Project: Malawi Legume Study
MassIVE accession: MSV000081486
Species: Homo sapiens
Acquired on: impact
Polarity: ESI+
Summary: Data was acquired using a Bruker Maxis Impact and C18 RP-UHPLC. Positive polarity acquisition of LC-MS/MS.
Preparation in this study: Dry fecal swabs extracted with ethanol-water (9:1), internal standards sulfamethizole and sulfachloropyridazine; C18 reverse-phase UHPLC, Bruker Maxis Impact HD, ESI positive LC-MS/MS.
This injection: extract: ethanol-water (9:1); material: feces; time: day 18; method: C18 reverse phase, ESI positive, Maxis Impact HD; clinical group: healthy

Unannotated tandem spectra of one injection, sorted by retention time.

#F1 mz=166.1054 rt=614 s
83.0606 [0.08]
124.0859 [1.00]
125.0806 [0.13]

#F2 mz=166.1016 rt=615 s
84.0457 [0.10]
84.0590 [0.05]
124.0862 [1.00]
125.0828 [0.16]
148.0838 [0.07]
150.0628 [0.05]

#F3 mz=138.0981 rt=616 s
83.0559 [0.07]
96.0774 [0.05]
119.0598 [0.05]
121.0773 [0.10]
122.0849 [0.05]
138.1012 [1.00]

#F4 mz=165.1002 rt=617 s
81.0639 [0.04]
84.0448 [0.05]
107.0621 [0.08]
123.0909 [0.05]
124.0862 [1.00]
125.0806 [0.14]
147.0927 [0.05]
148.0856 [0.37]

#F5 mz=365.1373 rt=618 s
90.9762 [0.09]
123.0413 [0.01]
138.0598 [0.01]
149.0224 [0.01]
158.9630 [0.07]
159.9614 [0.01]
164.0811 [0.01]
166.9103 [0.01]
195.0971 [0.01]
224.9781 [0.01]
226.9506 [0.10]
229.0080 [0.02]
239.1189 [0.01]
241.2033 [0.01]
263.9499 [0.01]
298.9709 [0.01]
305.2522 [0.01]
309.1328 [0.01]
330.0900 [0.01]
363.1812 [0.04]
363.2645 [0.01]
365.1352 [1.00]

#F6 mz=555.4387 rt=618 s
87.0419 [0.11]
149.0280 [0.07]
216.9286 [0.07]
256.2644 [0.09]
270.9763 [0.07]
287.1955 [0.75]
298.3131 [0.18]
299.3165 [0.11]
313.2059 [0.09]
339.1082 [0.07]
413.1870 [0.07]
464.1917 [0.08]
486.9762 [0.07]
509.4079 [0.09]
515.0049 [0.07]
536.5283 [0.22]
537.5488 [0.08]
552.5364 [0.10]
552.6473 [0.07]
553.3453 [0.50]
553.8550 [0.12]
555.4376 [1.00]

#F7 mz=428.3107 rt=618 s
90.9783 [0.12]
123.0418 [0.10]
151.0109 [0.08]
153.0870 [0.09]
158.9638 [0.36]
194.1323 [0.14]
196.1146 [0.14]
198.0832 [0.11]
218.9283 [0.10]
222.9716 [0.21]
226.9509 [1.00]
229.0841 [0.12]
253.1349 [0.10]
274.1328 [0.11]
282.9033 [0.09]
290.1124 [0.15]
295.1455 [0.11]
311.2926 [0.19]
361.1510 [0.10]
384.9544 [0.09]
414.3067 [0.17]
428.3054 [0.30]

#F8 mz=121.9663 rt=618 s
95.0601 [0.07]
121.9655 [1.00]

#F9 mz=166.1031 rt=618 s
124.0871 [1.00]
125.0699 [0.10]
125.0922 [0.09]
148.0867 [0.05]
150.0740 [0.04]
151.0150 [0.05]

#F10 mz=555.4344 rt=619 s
77.0688 [0.16]
144.9882 [0.15]
147.0098 [0.14]
158.9616 [0.17]
170.0403 [0.15]
181.0842 [0.14]
184.8932 [0.14]
203.1286 [0.21]
211.0982 [0.16]
256.2696 [0.20]
287.1955 [1.00]
288.2016 [0.36]
297.7247 [0.18]
301.2138 [0.15]
309.1752 [0.16]
536.5456 [0.24]
552.6415 [0.32]
553.3205 [0.50]
553.3511 [0.38]
553.4688 [0.16]
553.8481 [0.57]
555.4343 [0.96]

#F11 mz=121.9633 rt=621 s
82.0595 [0.05]
121.9655 [1.00]

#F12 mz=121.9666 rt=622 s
82.0667 [0.07]
83.0603 [0.06]
121.9650 [1.00]

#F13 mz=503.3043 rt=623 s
87.0422 [0.32]
90.9791 [0.39]
135.0019 [0.46]
191.1129 [0.43]
195.0897 [0.32]
235.9474 [0.47]
236.0922 [0.44]
237.1096 [0.32]
238.0309 [0.33]
241.1020 [0.44]
289.0643 [0.36]
293.1409 [0.32]
336.1866 [0.35]
354.0047 [0.42]
365.1385 [0.33]
367.2122 [0.40]
399.2431 [0.53]
447.0866 [0.36]
447.2559 [0.33]
501.2956 [0.64]
501.3472 [1.00]
501.4002 [0.33]

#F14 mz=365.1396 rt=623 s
90.9768 [0.05]
101.0738 [0.01]
137.0237 [0.01]
148.0048 [0.02]
158.9666 [0.07]
162.9980 [0.01]
170.0308 [0.01]
192.1110 [0.01]
195.0986 [0.01]
213.9245 [0.01]
226.9258 [0.02]
226.9501 [0.17]
233.0181 [0.01]
235.1385 [0.01]
296.9942 [0.01]
308.1635 [0.01]
322.1854 [0.02]
325.0978 [0.02]
363.0714 [0.02]
363.1787 [0.02]
363.2160 [0.03]
365.1361 [1.00]

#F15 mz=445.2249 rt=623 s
90.9522 [0.17]
90.9774 [0.23]
107.9672 [0.16]
179.0674 [0.23]
183.0675 [0.20]
184.9736 [0.16]
195.9734 [0.24]
199.0806 [0.22]
226.9509 [0.41]
243.1067 [0.22]
243.9373 [0.18]
265.1575 [0.23]
321.0944 [0.16]
331.9505 [0.20]
333.1083 [0.22]
358.9988 [0.20]
389.1774 [0.27]
399.2338 [0.24]
443.2214 [0.43]
443.2654 [0.55]
443.3011 [0.59]
443.3358 [1.00]

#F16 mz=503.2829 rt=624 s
90.8732 [0.05]
147.0142 [0.05]
164.0862 [0.08]
179.1910 [0.06]
233.0192 [0.07]
258.0782 [0.05]
261.1374 [0.05]
281.1274 [0.06]
283.0023 [0.06]
298.9540 [0.05]
321.1295 [0.06]
386.9641 [0.08]
399.2367 [0.18]
406.8919 [0.08]
418.2357 [0.05]
443.3322 [0.07]
457.2771 [0.08]
471.4206 [0.06]
500.3531 [0.05]
501.3061 [0.16]
501.3572 [0.14]
503.2809 [1.00]

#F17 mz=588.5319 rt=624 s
194.0587 [0.32]
230.9825 [0.32]
282.2759 [0.31]
284.9905 [0.26]
309.0374 [0.26]
323.9185 [0.25]
363.9991 [0.30]
368.9560 [0.45]
376.9595 [0.26]
381.0587 [0.43]
409.8874 [0.25]
419.9917 [0.25]
494.8918 [1.00]
521.2820 [0.24]
528.4289 [0.24]
552.4576 [0.24]
565.3675 [0.27]
584.8952 [0.35]
585.3537 [0.63]
585.4396 [0.35]
585.5676 [0.31]
586.4321 [0.31]

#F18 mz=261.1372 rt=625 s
90.9762 [0.43]
97.0759 [0.24]
126.0271 [1.00]
150.0638 [0.21]
158.9703 [0.33]
176.1205 [0.19]
178.0660 [0.16]
191.9689 [0.18]
202.1327 [0.28]
219.1083 [0.27]
219.9897 [0.24]
244.0332 [0.40]

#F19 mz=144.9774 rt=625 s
121.9652 [1.00]
131.9620 [0.11]
144.9813 [0.23]

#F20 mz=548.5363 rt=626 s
82.0642 [0.18]
87.0474 [0.27]
130.0938 [0.20]
224.2474 [0.23]
236.2388 [0.26]
236.9760 [0.18]
245.1038 [0.19]
252.2701 [0.30]
254.2432 [0.25]
264.2670 [1.00]
265.2704 [0.30]
276.1137 [0.19]
282.2820 [0.21]
292.3091 [0.20]
298.3484 [0.19]
343.2269 [0.23]
459.3266 [0.20]
545.3629 [0.23]
546.2847 [0.19]
546.3627 [0.31]
546.4161 [0.23]
548.5346 [0.85]

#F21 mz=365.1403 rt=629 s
90.9769 [0.12]
158.9650 [0.08]
161.0207 [0.01]
162.1169 [0.01]
162.9984 [0.03]
175.0956 [0.02]
179.0798 [0.02]
193.0645 [0.01]
203.0463 [0.01]
209.0741 [0.01]
226.9553 [0.07]
231.0910 [0.01]
243.0982 [0.02]
260.9862 [0.01]
293.0248 [0.01]
295.1652 [0.02]
298.9605 [0.02]
305.0716 [0.01]
325.2195 [0.01]
363.2564 [0.01]
363.3242 [0.01]
365.1356 [1.00]

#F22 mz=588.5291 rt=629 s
87.9778 [0.39]
139.1104 [0.61]
158.9638 [0.77]
188.1050 [0.39]
191.0138 [0.56]
195.0926 [0.56]
195.9707 [1.00]
216.9227 [0.39]
217.9504 [0.50]
275.1960 [0.41]
282.9379 [0.39]
290.9534 [0.41]
317.1340 [0.50]
331.2381 [0.44]
368.9762 [0.50]
424.3248 [0.53]
428.9051 [0.39]
483.1471 [0.48]
494.8148 [0.58]
494.8940 [0.97]
539.2255 [0.53]
565.3824 [0.45]

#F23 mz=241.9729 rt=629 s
106.9526 [0.44]
107.9663 [1.00]
160.0998 [0.32]
172.9935 [0.44]
173.9939 [0.64]
192.0214 [0.34]
201.1164 [0.38]
241.9762 [0.34]

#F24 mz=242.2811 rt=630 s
90.9746 [0.05]
101.0683 [0.05]
147.0919 [0.05]
158.9618 [0.05]
161.1032 [0.04]
184.2015 [0.04]
195.9694 [0.17]
200.1161 [0.04]
203.0421 [0.06]
213.9766 [0.05]
239.1390 [0.04]
242.2821 [1.00]

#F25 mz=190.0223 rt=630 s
80.9424 [0.09]
87.9765 [0.79]
103.9801 [0.08]
104.0064 [1.00]
105.0036 [0.34]
105.9229 [0.06]
110.1188 [0.09]
120.0801 [0.07]
122.0190 [0.20]
132.0576 [0.15]
132.9833 [0.09]
135.0903 [0.09]
136.0729 [0.09]
136.0926 [0.05]
146.0943 [0.06]
147.0154 [0.18]
148.0123 [0.09]
148.0923 [0.06]
171.1784 [0.08]
173.0784 [0.07]
174.0614 [0.07]
187.0351 [0.09]
